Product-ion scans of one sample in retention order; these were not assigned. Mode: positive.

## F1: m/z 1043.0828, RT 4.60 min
<pre>
298.2463 [3.2]
308.1938 [3.2]
360.1530 [3.3]
450.2686 [3.6]
462.1768 [4.6]
462.2636 [34.8]
463.2365 [5.0]
463.2773 [8.3]
480.2753 [26.5]
481.2775 [14.7]
482.2674 [4.2]
498.2279 [5.8]
498.2892 [41.8]
499.2877 [19.1]
500.2876 [6.2]
516.2949 [61.3]
517.2888 [14.1]
518.3111 [9.7]
533.3217 [37.5]
534.2722 [4.4]
534.3231 [11.4]
538.2718 [26.6]
539.2745 [10.5]
1015.5870 [4.7]
1031.5814 [100.0]
1032.5928 [68.0]
1033.5732 [30.0]
1034.5723 [17.7]
1035.5791 [8.1]
</pre>

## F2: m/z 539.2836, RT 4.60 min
<pre>
135.1198 [2.5]
148.0030 [100.0]
149.0045 [5.2]
149.9994 [4.4]
199.1472 [2.3]
211.1413 [3.4]
226.1682 [3.4]
227.1430 [2.8]
230.0436 [2.7]
269.1878 [2.4]
309.2540 [2.6]
319.2407 [5.0]
337.2438 [6.7]
338.2561 [4.4]
359.2385 [8.6]
377.2419 [5.1]
378.2529 [2.5]
395.2585 [14.3]
396.2569 [8.0]
413.2063 [2.6]
413.2650 [17.3]
414.2344 [2.8]
414.2690 [12.9]
415.2741 [2.3]
462.2727 [3.5]
463.2574 [3.6]
484.2484 [33.9]
485.2508 [8.3]
486.2486 [2.6]
500.2222 [5.4]
502.2577 [16.3]
503.2530 [3.3]
520.2633 [8.6]
521.2668 [4.9]
536.2295 [3.4]
537.2363 [2.4]
</pre>

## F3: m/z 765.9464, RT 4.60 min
<pre>
110.0660 [2.7]
126.0111 [2.5]
126.0277 [4.7]
234.1736 [3.0]
241.1599 [3.3]
319.2382 [3.8]
337.0338 [2.4]
337.2463 [18.3]
352.1539 [3.0]
462.1340 [2.5]
462.2639 [100.0]
463.2701 [28.9]
464.2039 [2.3]
464.2824 [24.3]
465.2700 [2.4]
466.2869 [3.2]
480.2751 [52.9]
481.2805 [29.9]
482.2800 [6.8]
498.2171 [2.4]
498.2876 [60.7]
499.2932 [27.7]
500.2442 [3.1]
500.2918 [12.5]
516.2979 [38.6]
517.2977 [11.2]
518.3114 [4.6]
519.2704 [2.7]
</pre>

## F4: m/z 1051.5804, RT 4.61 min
<pre>
225.1227 [3.9]
319.2634 [3.9]
337.2561 [7.6]
370.1732 [4.3]
462.2119 [4.8]
462.2671 [39.1]
463.2655 [13.5]
464.2941 [8.8]
480.2802 [51.3]
481.2693 [10.9]
482.2568 [7.5]
498.2875 [66.9]
499.2886 [46.8]
500.2798 [7.1]
516.2097 [8.6]
516.3001 [78.1]
517.3037 [20.3]
518.2955 [8.5]
533.2430 [4.6]
533.3208 [41.3]
534.2911 [5.4]
534.3392 [11.6]
535.3340 [8.1]
538.1880 [4.4]
538.2740 [47.7]
539.2834 [13.9]
540.2864 [6.2]
1031.5958 [100.0]
1032.6083 [63.6]
1033.4768 [4.1]
1033.5889 [35.2]
1034.5215 [12.4]
1034.6052 [13.7]
1035.5791 [6.7]
1048.5973 [5.9]
1049.6333 [4.8]
</pre>

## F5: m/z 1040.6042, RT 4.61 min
<pre>
224.1380 [3.0]
240.1263 [3.3]
337.2400 [3.8]
413.2803 [3.8]
462.1279 [3.9]
462.2102 [4.1]
462.2738 [16.4]
463.2685 [7.7]
464.2809 [6.7]
480.2661 [8.7]
481.2818 [11.2]
498.2251 [5.0]
498.2804 [27.8]
499.2875 [11.0]
500.2931 [7.0]
516.2955 [30.3]
517.3008 [18.2]
533.3201 [20.8]
534.3273 [9.5]
538.2835 [21.3]
539.2780 [16.2]
540.2587 [4.9]
540.2974 [3.4]
1017.5326 [3.6]
1018.5752 [3.4]
1025.5057 [3.3]
1031.3531 [4.3]
1031.5920 [100.0]
1032.4049 [3.7]
1032.5929 [38.9]
1033.5221 [6.9]
1033.5988 [22.4]
1034.5977 [10.1]
1037.6068 [4.4]
1038.5181 [3.1]
</pre>

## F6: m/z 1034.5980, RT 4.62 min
<pre>
337.2515 [6.0]
338.2577 [2.3]
462.2675 [100.0]
463.2703 [30.8]
464.2686 [10.0]
480.2777 [90.2]
481.2817 [28.1]
482.2769 [9.9]
483.2845 [2.2]
498.2889 [90.2]
499.2923 [30.1]
500.2892 [8.8]
501.2974 [2.6]
516.2994 [49.8]
517.3010 [17.0]
518.3021 [5.7]
538.2815 [2.0]
1013.5870 [2.4]
1031.5930 [25.0]
1032.5979 [15.3]
1034.5942 [2.9]
</pre>

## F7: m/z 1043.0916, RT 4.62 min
<pre>
462.2655 [66.1]
463.2521 [8.9]
464.2622 [4.9]
480.2795 [29.9]
481.2829 [20.6]
497.2729 [4.6]
498.2890 [56.4]
499.2108 [4.3]
499.2951 [18.6]
500.2725 [8.6]
500.3062 [8.4]
504.2143 [4.5]
510.2062 [5.5]
516.2453 [12.5]
516.3019 [59.2]
517.2969 [13.7]
518.2909 [4.6]
533.3280 [21.1]
534.3297 [11.0]
535.3130 [4.4]
535.3475 [4.4]
538.1767 [4.7]
538.2203 [12.4]
538.2811 [22.4]
539.2780 [7.6]
540.2939 [5.6]
1031.4377 [11.0]
1031.5012 [22.6]
1031.5864 [100.0]
1032.4257 [5.3]
1032.4935 [15.3]
1032.5887 [54.9]
1033.6155 [32.6]
1034.5459 [7.4]
1034.6124 [16.1]
1037.5487 [5.9]
</pre>

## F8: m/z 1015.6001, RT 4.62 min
<pre>
184.0899 [4.6]
202.1765 [4.6]
213.1422 [4.4]
337.2532 [11.0]
355.2830 [4.7]
462.2700 [100.0]
463.2645 [33.8]
463.3173 [4.4]
464.2527 [4.6]
465.2795 [4.4]
480.2838 [86.8]
481.2708 [16.0]
482.2802 [15.5]
498.2979 [57.9]
499.2996 [9.7]
516.2947 [23.3]
517.3143 [5.2]
</pre>

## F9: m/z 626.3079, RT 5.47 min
<pre>
105.0692 [6.6]
111.0683 [5.5]
120.0804 [11.1]
121.0830 [5.5]
129.1060 [11.2]
130.1030 [6.9]
133.0990 [7.8]
159.0729 [5.8]
171.1250 [6.7]
181.1153 [7.2]
189.1655 [15.1]
199.1870 [6.2]
215.1588 [5.4]
233.0991 [5.4]
235.1094 [5.6]
249.1248 [6.1]
258.2045 [5.5]
275.8141 [5.4]
288.9296 [6.9]
312.2372 [5.7]
328.0579 [5.5]
352.9333 [7.0]
434.3446 [6.0]
477.9971 [8.2]
478.9902 [6.9]
503.1193 [5.7]
520.0038 [5.9]
541.0141 [13.3]
542.0152 [6.8]
559.9979 [5.6]
580.3497 [6.0]
622.0267 [12.0]
622.8745 [6.0]
623.0344 [100.0]
623.9359 [5.6]
624.0359 [42.7]
</pre>

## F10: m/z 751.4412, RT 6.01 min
<pre>
107.0381 [4.6]
128.0900 [5.5]
129.1042 [11.8]
136.0689 [4.7]
175.1239 [4.9]
200.1368 [4.9]
201.1250 [9.0]
215.1395 [9.2]
226.1569 [5.2]
229.1385 [4.9]
234.1745 [4.6]
298.1599 [4.6]
337.2390 [7.6]
344.2132 [5.0]
363.1533 [4.5]
375.2001 [5.1]
437.1316 [5.0]
437.1914 [100.0]
438.1985 [16.7]
439.1912 [13.4]
439.2400 [5.0]
488.2386 [4.7]
540.2119 [5.3]
</pre>

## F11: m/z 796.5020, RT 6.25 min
<pre>
86.0938 [4.9]
104.1064 [48.0]
133.0953 [2.2]
136.0764 [2.2]
150.0513 [2.3]
166.0612 [2.5]
199.1929 [2.7]
206.0757 [2.4]
284.1935 [2.6]
301.1062 [2.3]
344.1274 [2.8]
373.2215 [2.3]
457.2252 [68.6]
458.2274 [9.5]
461.2154 [2.4]
516.2972 [100.0]
517.1604 [2.2]
517.2372 [3.9]
517.3032 [31.4]
518.3041 [14.2]
</pre>

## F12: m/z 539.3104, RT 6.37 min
<pre>
86.0811 [3.2]
86.0973 [9.8]
93.0646 [3.7]
104.1110 [9.6]
109.0751 [3.0]
123.1197 [2.9]
124.9734 [3.7]
137.1038 [3.2]
146.9835 [100.0]
164.9947 [3.0]
169.0857 [3.0]
184.0644 [26.8]
234.9876 [2.9]
240.1023 [5.2]
263.2399 [3.0]
319.3075 [2.6]
337.2511 [26.3]
337.2859 [40.5]
338.2388 [2.8]
338.2665 [5.0]
344.2076 [2.7]
345.9634 [2.6]
359.1888 [3.8]
359.2318 [6.7]
359.2637 [4.7]
473.1691 [3.6]
480.1542 [3.0]
483.2057 [47.9]
483.2573 [60.6]
484.2383 [5.1]
</pre>

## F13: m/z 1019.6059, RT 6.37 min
<pre>
104.1011 [4.1]
120.0748 [2.9]
184.0155 [3.3]
184.0739 [100.0]
185.0736 [8.6]
337.2759 [2.3]
478.3002 [7.0]
482.3214 [3.5]
483.2593 [2.6]
500.2748 [2.3]
502.3257 [2.4]
504.3198 [2.4]
504.3509 [2.8]
520.2048 [2.8]
520.3358 [51.7]
521.3030 [6.9]
521.3555 [8.6]
522.2711 [2.3]
522.3383 [3.6]
542.3254 [30.8]
543.2665 [3.4]
543.3201 [15.9]
544.3336 [70.8]
545.3503 [19.6]
546.2131 [2.1]
546.3585 [3.2]
566.3268 [5.4]
</pre>

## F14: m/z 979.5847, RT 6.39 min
<pre>
216.0587 [11.1]
263.2332 [2.8]
287.2308 [4.6]
336.0706 [2.5]
337.2221 [3.0]
337.2709 [37.7]
338.2781 [6.9]
361.2708 [39.1]
362.2689 [10.1]
363.2875 [2.4]
417.2250 [3.0]
441.2050 [3.1]
441.2411 [3.4]
457.2181 [3.0]
460.2775 [13.1]
461.2748 [3.7]
461.3017 [4.3]
478.1450 [4.1]
478.2879 [83.3]
479.2903 [17.9]
480.2602 [2.7]
480.2971 [3.8]
482.3254 [6.3]
484.2831 [18.4]
485.2737 [7.8]
500.2363 [2.7]
500.2734 [5.0]
501.2740 [4.0]
502.2097 [6.3]
502.2879 [100.0]
503.2927 [35.5]
504.3003 [11.4]
505.2884 [2.9]
542.2958 [2.4]
566.3293 [3.2]
867.7198 [2.4]
</pre>

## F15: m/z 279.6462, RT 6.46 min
<pre>
81.0657 [3.4]
86.0924 [3.1]
91.0557 [2.9]
93.0704 [3.5]
104.1070 [23.8]
112.9701 [2.4]
112.9925 [16.9]
121.0956 [2.9]
125.0013 [14.9]
130.0764 [2.4]
131.0016 [17.4]
136.1185 [2.9]
136.9286 [17.7]
149.0105 [6.3]
154.9486 [6.8]
162.9460 [14.0]
166.0597 [4.8]
172.9530 [5.4]
175.0847 [2.7]
180.9589 [8.6]
181.0250 [2.9]
184.0739 [100.0]
190.9631 [4.3]
192.9232 [2.8]
192.9422 [2.5]
198.9698 [19.1]
210.9695 [5.3]
211.9624 [2.8]
216.9757 [11.8]
228.9877 [7.5]
230.9845 [3.4]
232.9762 [2.5]
240.0322 [2.7]
240.0972 [6.3]
241.1164 [2.8]
244.0195 [6.5]
</pre>

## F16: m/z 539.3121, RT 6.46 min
<pre>
104.1066 [59.6]
105.1112 [2.7]
146.9816 [5.5]
184.0725 [11.7]
240.0966 [2.9]
337.2734 [3.7]
473.1874 [3.0]
483.2458 [100.0]
484.2481 [6.4]
502.3306 [3.7]
539.3099 [2.3]
</pre>

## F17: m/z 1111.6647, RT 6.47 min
<pre>
86.0975 [2.6]
104.1063 [39.1]
184.0383 [2.3]
184.0713 [21.4]
204.0838 [2.2]
483.2532 [2.3]
520.3387 [16.9]
521.3352 [3.6]
542.2500 [3.4]
542.3207 [32.2]
543.3270 [5.6]
544.2363 [7.0]
544.3396 [100.0]
545.2451 [3.8]
545.3397 [26.6]
546.3529 [3.0]
550.3101 [2.0]
558.3430 [4.4]
558.3739 [2.4]
566.3192 [25.5]
567.3215 [7.0]
568.2343 [4.4]
568.3401 [97.5]
569.3464 [28.1]
570.3394 [9.8]
590.3156 [10.3]
591.3328 [3.5]
671.4119 [2.5]
672.4490 [2.1]
673.4268 [2.2]
1096.2551 [2.5]
1109.6633 [6.7]
1111.6783 [36.4]
</pre>

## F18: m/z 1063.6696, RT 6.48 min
<pre>
104.1088 [17.9]
184.0751 [9.9]
483.2559 [2.5]
502.3391 [2.4]
520.3479 [100.0]
521.3527 [28.5]
522.3447 [3.7]
526.3394 [2.5]
534.3658 [2.2]
542.3339 [28.0]
543.3358 [8.3]
544.3483 [92.8]
545.3546 [25.4]
546.3512 [4.7]
623.4558 [2.7]
647.4583 [3.6]
1061.6686 [7.9]
</pre>

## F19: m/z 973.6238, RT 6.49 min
<pre>
104.1109 [3.2]
105.1079 [4.0]
116.0875 [3.2]
120.0854 [5.2]
184.0715 [14.1]
226.0899 [3.4]
287.1753 [3.1]
313.2691 [2.8]
314.2605 [4.1]
320.3670 [2.6]
383.1854 [2.9]
520.2739 [6.8]
520.3366 [100.0]
521.3396 [27.7]
522.3071 [2.7]
522.3412 [7.7]
542.2649 [3.7]
542.3198 [2.8]
543.3162 [8.6]
631.3165 [3.1]
969.8882 [4.7]
970.1635 [2.6]
</pre>

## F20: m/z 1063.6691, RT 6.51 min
<pre>
86.1012 [5.1]
104.1143 [6.1]
145.1070 [7.7]
155.0172 [13.8]
173.0196 [7.2]
175.1106 [4.9]
194.9825 [4.6]
199.1374 [5.3]
215.1837 [4.7]
227.1813 [4.9]
229.0518 [15.4]
247.0617 [7.0]
255.1804 [6.0]
263.2267 [7.0]
269.2205 [6.7]
311.2417 [15.9]
337.2732 [100.0]
338.2882 [23.5]
363.2963 [16.0]
385.2744 [59.1]
386.2762 [16.0]
454.2335 [5.7]
473.2549 [7.8]
491.2142 [7.8]
491.2909 [10.1]
520.3499 [20.7]
521.3450 [9.9]
539.2726 [5.7]
539.2960 [6.8]
542.3156 [8.9]
544.3544 [6.6]
553.2253 [10.1]
553.2549 [6.9]
554.2712 [5.1]
555.2636 [6.0]
555.2893 [7.0]
</pre>

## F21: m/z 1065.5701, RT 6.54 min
<pre>
120.0775 [5.7]
145.0951 [5.7]
149.1059 [7.2]
155.0117 [20.7]
173.0251 [9.6]
184.0709 [6.9]
189.1225 [8.4]
225.1608 [6.4]
229.0458 [22.8]
245.2211 [5.2]
247.0596 [15.1]
263.2550 [7.2]
269.2270 [6.4]
293.2325 [6.2]
311.2490 [18.1]
337.2787 [100.0]
338.2679 [21.0]
385.2751 [43.0]
386.2726 [8.6]
401.1452 [5.6]
417.2394 [5.3]
473.2641 [14.8]
491.2646 [11.9]
508.3003 [7.9]
508.3427 [38.5]
509.3495 [16.3]
520.2883 [6.8]
520.3467 [17.6]
530.3114 [6.3]
531.3467 [5.6]
539.2943 [8.4]
542.3155 [5.6]
544.3448 [5.9]
553.2588 [9.1]
555.2781 [8.2]
558.2986 [7.0]
</pre>

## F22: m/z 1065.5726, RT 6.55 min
<pre>
98.9827 [5.7]
155.0106 [20.9]
155.0845 [6.5]
163.1488 [6.5]
184.0719 [18.5]
223.1538 [5.6]
224.0729 [6.1]
227.1798 [5.6]
229.0397 [17.4]
263.2353 [10.9]
284.2415 [7.8]
289.1968 [7.1]
293.2239 [6.6]
311.2354 [23.5]
337.2700 [100.0]
338.2816 [16.2]
339.2772 [6.4]
385.2691 [66.0]
386.2760 [14.9]
454.2858 [5.6]
473.2626 [11.3]
491.2780 [12.8]
496.3372 [15.5]
497.3461 [5.7]
508.3310 [32.1]
509.2886 [6.4]
510.3315 [7.5]
520.2893 [7.6]
520.3420 [29.5]
521.3557 [14.2]
539.2709 [6.7]
542.3259 [12.4]
544.3365 [11.8]
555.2733 [10.1]
1009.3553 [9.7]
1063.6652 [10.7]
</pre>

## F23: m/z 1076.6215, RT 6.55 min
<pre>
104.1089 [4.7]
184.0295 [2.4]
184.0728 [19.9]
244.1037 [2.4]
312.2516 [2.5]
316.1355 [2.4]
337.2747 [5.1]
339.2905 [4.7]
386.2934 [2.7]
459.2446 [2.6]
496.3435 [8.0]
497.3549 [3.1]
498.2771 [2.9]
502.3289 [4.2]
507.2418 [2.8]
518.2427 [4.9]
518.3229 [38.7]
519.3252 [12.1]
520.2063 [2.4]
520.2513 [2.5]
520.3427 [100.0]
521.2153 [3.7]
521.2850 [2.4]
521.3416 [23.0]
522.3600 [3.9]
523.3575 [2.6]
531.2579 [4.7]
542.3105 [4.7]
544.3102 [2.6]
545.3428 [2.8]
566.3227 [5.9]
567.3416 [2.7]
568.3287 [4.7]
579.2734 [4.8]
590.3220 [2.5]
992.8394 [2.8]
</pre>

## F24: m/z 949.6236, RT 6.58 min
<pre>
184.0725 [100.0]
185.0765 [5.8]
478.3227 [2.2]
496.3379 [94.2]
497.3427 [26.7]
498.3451 [4.3]
</pre>

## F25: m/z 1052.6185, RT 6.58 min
<pre>
184.0729 [67.5]
185.0798 [5.0]
313.2672 [3.3]
454.2941 [7.6]
478.3202 [3.1]
496.3374 [100.0]
497.3390 [17.5]
498.3408 [3.5]
518.3151 [4.0]
</pre>

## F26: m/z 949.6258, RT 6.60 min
<pre>
184.0724 [100.0]
185.0753 [5.8]
478.3257 [2.8]
496.3370 [59.4]
497.3395 [17.8]
498.3391 [2.5]
</pre>

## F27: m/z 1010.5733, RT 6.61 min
<pre>
104.1004 [4.9]
133.0618 [4.4]
184.0672 [16.3]
198.0537 [4.1]
216.0664 [5.8]
282.2672 [6.4]
313.2707 [68.1]
314.2736 [9.1]
339.2934 [5.0]
363.2813 [10.2]
388.1614 [5.8]
393.2316 [10.1]
436.2289 [4.3]
436.2769 [25.1]
437.2789 [4.5]
454.2932 [100.0]
455.2976 [20.2]
456.2954 [3.9]
457.9237 [3.9]
460.2420 [4.5]
486.3048 [5.8]
496.3494 [16.6]
497.3433 [7.9]
498.3363 [3.9]
502.2966 [5.6]
504.2988 [14.3]
505.3106 [5.0]
508.3384 [4.2]
518.3240 [15.9]
519.3304 [4.6]
520.3315 [5.6]
542.3212 [4.7]
553.2502 [6.8]
993.6191 [4.0]
</pre>

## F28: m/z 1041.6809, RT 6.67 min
<pre>
104.1072 [11.3]
184.0733 [8.9]
496.3440 [100.0]
497.3430 [27.8]
498.3433 [4.3]
518.3264 [5.8]
528.3518 [2.9]
546.3597 [88.1]
547.3616 [24.8]
548.3646 [6.0]
599.4412 [3.2]
650.4645 [2.2]
1041.6919 [44.6]
</pre>

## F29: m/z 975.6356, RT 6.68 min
<pre>
104.1056 [11.0]
184.0458 [2.6]
184.0729 [5.9]
478.3035 [2.4]
478.3571 [4.1]
496.3383 [100.0]
497.3408 [22.2]
498.3118 [2.4]
498.3503 [6.1]
</pre>

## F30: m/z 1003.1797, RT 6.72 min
<pre>
104.1079 [9.5]
184.0429 [3.5]
184.0729 [2.9]
357.1435 [2.6]
462.2880 [2.8]
480.3079 [22.2]
481.3210 [4.8]
495.5409 [2.5]
496.3388 [100.0]
497.3443 [32.0]
498.3547 [4.9]
499.3423 [2.6]
518.2659 [2.9]
518.3223 [32.3]
519.3273 [22.0]
520.3364 [7.9]
521.3301 [4.8]
522.2974 [3.1]
522.3560 [29.1]
523.3569 [13.4]
524.3605 [2.5]
540.3741 [2.8]
546.3526 [2.4]
599.4521 [3.8]
991.6841 [12.8]
992.6647 [8.9]
992.7316 [3.3]
993.6873 [3.4]
</pre>

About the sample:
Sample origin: Mus musculus
Mass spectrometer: maXis
Sample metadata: background: antibiotic treated (ampicillin, vancomycin, neomycin, metronidazole); material: jejunum; extract: methanol-water (7:3); treatment: gavage of Glycocholic acid; method: C18 reverse phase, ESI positive, maXis Impact HD; health: healthy
Project: Antibiotic Mice All Tissue
